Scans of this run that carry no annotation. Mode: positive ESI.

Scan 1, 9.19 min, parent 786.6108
HIGH [> 40 %]: m/z 184.0727
LOW [≤ 10 %]: m/z 185.0754

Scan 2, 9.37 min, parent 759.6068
HIGH [> 40 %]: m/z 184.0726
LOW [≤ 10 %]: m/z 185.0765

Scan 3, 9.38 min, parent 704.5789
HIGH [> 40 %]: m/z 184.0727
MID [10–40 %]: m/z 704.5769; 185.0762

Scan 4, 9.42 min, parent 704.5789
HIGH [> 40 %]: m/z 184.0728
MID [10–40 %]: m/z 704.5771; 185.0757

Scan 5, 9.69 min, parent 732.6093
HIGH [> 40 %]: m/z 184.0727
MID [10–40 %]: m/z 732.6096; 185.0755

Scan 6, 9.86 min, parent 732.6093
HIGH [> 40 %]: m/z 184.0725
MID [10–40 %]: m/z 732.6094
LOW [≤ 10 %]: m/z 185.0761

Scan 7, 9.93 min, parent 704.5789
HIGH [> 40 %]: m/z 184.0729
MID [10–40 %]: m/z 704.5778; 185.0759

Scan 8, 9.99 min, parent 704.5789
HIGH [> 40 %]: m/z 184.0728
MID [10–40 %]: m/z 704.5782; 185.0757

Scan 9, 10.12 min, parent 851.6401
HIGH [> 40 %]: m/z 851.6377
MID [10–40 %]: m/z 792.5634
LOW [≤ 10 %]: m/z 793.5661; 162.9536; 86.0974; 668.5703

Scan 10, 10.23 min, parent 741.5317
HIGH [> 40 %]: m/z 741.5303
MID [10–40 %]: m/z 682.4550
LOW [≤ 10 %]: m/z 162.9544; 683.4579; 86.0960; 558.4641

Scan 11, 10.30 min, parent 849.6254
HIGH [> 40 %]: m/z 849.6233
MID [10–40 %]: m/z 790.5484
LOW [≤ 10 %]: m/z 162.9545; 791.5481; 86.0962; 666.5520; 791.4994; 71.0718

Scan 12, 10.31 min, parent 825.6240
HIGH [> 40 %]: m/z 825.6226
MID [10–40 %]: m/z 766.5464
LOW [≤ 10 %]: m/z 741.5280; 184.0718; 767.5521; 162.9553; 86.0961; 642.5538; 742.5336; 40.9618; 682.4532

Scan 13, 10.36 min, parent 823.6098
HIGH [> 40 %]: m/z 823.6066
MID [10–40 %]: m/z 764.5319
LOW [≤ 10 %]: m/z 765.5352; 162.9540; 640.5392; 86.0964; 641.5394

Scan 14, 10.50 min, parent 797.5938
HIGH [> 40 %]: m/z 797.5915
MID [10–40 %]: m/z 738.5162; 184.0736
LOW [≤ 10 %]: m/z 86.0960; 162.9541; 739.5225; 614.5236; 713.5082; 738.4418; 615.5370; 164.9561; 714.5076

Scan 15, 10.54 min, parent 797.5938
HIGH [> 40 %]: m/z 797.5905
MID [10–40 %]: m/z 738.5159; 184.0726
LOW [≤ 10 %]: m/z 86.0958; 739.5192; 162.9551; 713.5035; 614.5263

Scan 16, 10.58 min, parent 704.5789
HIGH [> 40 %]: m/z 184.0729
MID [10–40 %]: m/z 704.5759; 185.0761

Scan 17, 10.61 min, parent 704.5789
HIGH [> 40 %]: m/z 184.0729
MID [10–40 %]: m/z 704.5764; 185.0760

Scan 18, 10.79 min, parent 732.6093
HIGH [> 40 %]: m/z 184.0726
MID [10–40 %]: m/z 732.6089; 185.0761

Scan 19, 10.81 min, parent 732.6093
HIGH [> 40 %]: m/z 184.0726
MID [10–40 %]: m/z 732.6072; 185.0759

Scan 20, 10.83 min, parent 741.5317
HIGH [> 40 %]: m/z 741.5294
MID [10–40 %]: m/z 682.4554
LOW [≤ 10 %]: m/z 683.4594; 162.9553; 86.0966; 558.4655

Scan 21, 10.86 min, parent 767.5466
HIGH [> 40 %]: m/z 767.5443
MID [10–40 %]: m/z 708.4686
LOW [≤ 10 %]: m/z 86.0965; 162.9548; 709.4681; 584.4738; 585.4839; 282.8109

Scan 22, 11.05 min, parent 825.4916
HIGH [> 40 %]: m/z 741.5289
MID [10–40 %]: m/z 742.5327; 682.4532

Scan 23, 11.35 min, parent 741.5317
HIGH [> 40 %]: m/z 741.5300
MID [10–40 %]: m/z 682.4559
LOW [≤ 10 %]: m/z 86.0964; 683.4592; 162.9551; 558.4625

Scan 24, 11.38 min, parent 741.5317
HIGH [> 40 %]: m/z 741.5305
MID [10–40 %]: m/z 682.4557
LOW [≤ 10 %]: m/z 683.4594; 86.0967; 162.9550; 558.4639

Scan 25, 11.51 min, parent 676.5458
HIGH [> 40 %]: m/z 184.0726
MID [10–40 %]: m/z 676.5436; 185.0765

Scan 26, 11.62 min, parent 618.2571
HIGH [> 40 %]: m/z 534.2944
MID [10–40 %]: m/z 475.2203; 104.1072; 535.2991
LOW [≤ 10 %]: m/z 162.9543; 476.2235

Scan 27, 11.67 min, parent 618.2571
HIGH [> 40 %]: m/z 534.2947
MID [10–40 %]: m/z 475.2205; 104.1069; 535.2994
LOW [≤ 10 %]: m/z 162.9545; 476.2247

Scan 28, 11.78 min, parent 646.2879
HIGH [> 40 %]: m/z 562.3250
MID [10–40 %]: m/z 104.1068; 503.2503; 563.3301
LOW [≤ 10 %]: m/z 560.3094; 184.0716; 504.2529

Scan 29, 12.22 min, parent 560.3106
HIGH [> 40 %]: m/z 104.1067; 560.3094; 501.2341
LOW [≤ 10 %]: m/z 262.7555; 502.2245; 336.6922; 87.0985; 40.9620; 184.0690

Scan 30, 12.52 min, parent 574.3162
HIGH [> 40 %]: m/z 574.3154; 262.0505
MID [10–40 %]: m/z 104.1068; 313.2714
LOW [≤ 10 %]: m/z 182.0849; 184.9709; 111.0785; 57.0342; 112.8967; 244.0350; 71.0853; 85.0990; 86.0954

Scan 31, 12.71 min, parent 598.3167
HIGH [> 40 %]: m/z 598.3159; 262.0484
MID [10–40 %]: m/z 104.1076
LOW [≤ 10 %]: m/z 580.2984; 182.0832; 86.0950; 337.2744; 165.0895; 163.0700; 191.9330; 534.4289; 338.2800; 56.9872; 59.0593; 361.0876; 263.0486; 261.9262

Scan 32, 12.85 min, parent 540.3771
HIGH [> 40 %]: m/z 496.3391
MID [10–40 %]: m/z 104.1068; 184.0728; 497.3417
LOW [≤ 10 %]: m/z 478.3267; 89.0599; 327.1993

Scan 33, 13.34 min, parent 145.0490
HIGH [> 40 %]: m/z 85.0316
MID [10–40 %]: m/z 59.0720; 85.0878; 57.0363; 43.0204
LOW [≤ 10 %]: m/z 58.0683; 103.0613

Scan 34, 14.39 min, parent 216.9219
HIGH [> 40 %]: m/z 80.9480
MID [10–40 %]: m/z 90.9774

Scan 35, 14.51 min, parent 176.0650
HIGH [> 40 %]: m/z 102.0898; 71.0482; 99.0423; 43.0178
MID [10–40 %]: m/z 60.0785
LOW [≤ 10 %]: m/z 102.1285

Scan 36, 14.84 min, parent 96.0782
HIGH [> 40 %]: m/z 58.0653
LOW [≤ 10 %]: m/z 58.0946

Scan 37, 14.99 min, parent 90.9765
HIGH [> 40 %]: m/z 46.9869; 62.9621; 62.9285

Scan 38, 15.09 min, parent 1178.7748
HIGH [> 40 %]: m/z 1042.7963; 906.8215; 770.8486; 974.8146; 838.8351; 1008.8051
MID [10–40 %]: m/z 1110.7916; 226.9489; 634.8787; 1009.3116; 702.8651; 1076.7921; 1043.8071; 1178.7747; 158.9625; 1144.7861; 430.9139; 498.9018; 566.8810; 1043.2924; 362.9245; 1111.2737; 940.8226
LOW [≤ 10 %]: m/z 907.8206; 872.6429; 975.3284; 227.9605; 974.5728; 975.2870; 703.8550; 855.9253; 1077.7466; 294.9388; 974.6331; 1111.7778; 839.3336

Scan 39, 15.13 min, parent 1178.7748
HIGH [> 40 %]: m/z 906.8223; 1042.7977; 974.8090; 770.8518
MID [10–40 %]: m/z 1110.7777; 838.8379; 634.8733; 702.8601; 430.9097; 226.9514; 1076.7882; 1178.7775; 1008.7977; 1111.7905; 498.8923
LOW [≤ 10 %]: m/z 941.8259; 566.8924; 1144.7457; 362.9243; 975.3102; 940.8209; 975.8245; 1043.2992; 902.9978; 1043.7841; 771.8630; 1144.7898; 431.9064; 703.8668; 907.8223; 1009.3219; 839.8549; 1077.8158; 1111.2939; 550.7286; 840.2038

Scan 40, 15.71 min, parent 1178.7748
HIGH [> 40 %]: m/z 1042.7977; 906.8212; 838.8317; 1110.7815; 770.8484; 974.8060
MID [10–40 %]: m/z 226.9503; 634.8724; 1178.7682; 362.9203; 702.8554; 430.9099; 1008.8025; 498.8987; 566.8841; 90.9769; 1111.7828; 1111.2700; 907.7671
LOW [≤ 10 %]: m/z 1077.7751; 1009.3030; 940.8015; 363.0821; 1076.7782; 1010.0121; 907.8281; 1043.3201; 1043.1580; 1133.4456; 1043.8142; 704.1850; 630.7748; 977.7814; 1007.8680; 907.6103; 907.4286

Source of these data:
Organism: Homo sapiens
Instrument: 6545 Q-TOF LC/MS
Study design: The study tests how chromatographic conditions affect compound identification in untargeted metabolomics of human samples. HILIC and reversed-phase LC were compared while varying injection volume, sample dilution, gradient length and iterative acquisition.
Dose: 12 uL injection
Dataset: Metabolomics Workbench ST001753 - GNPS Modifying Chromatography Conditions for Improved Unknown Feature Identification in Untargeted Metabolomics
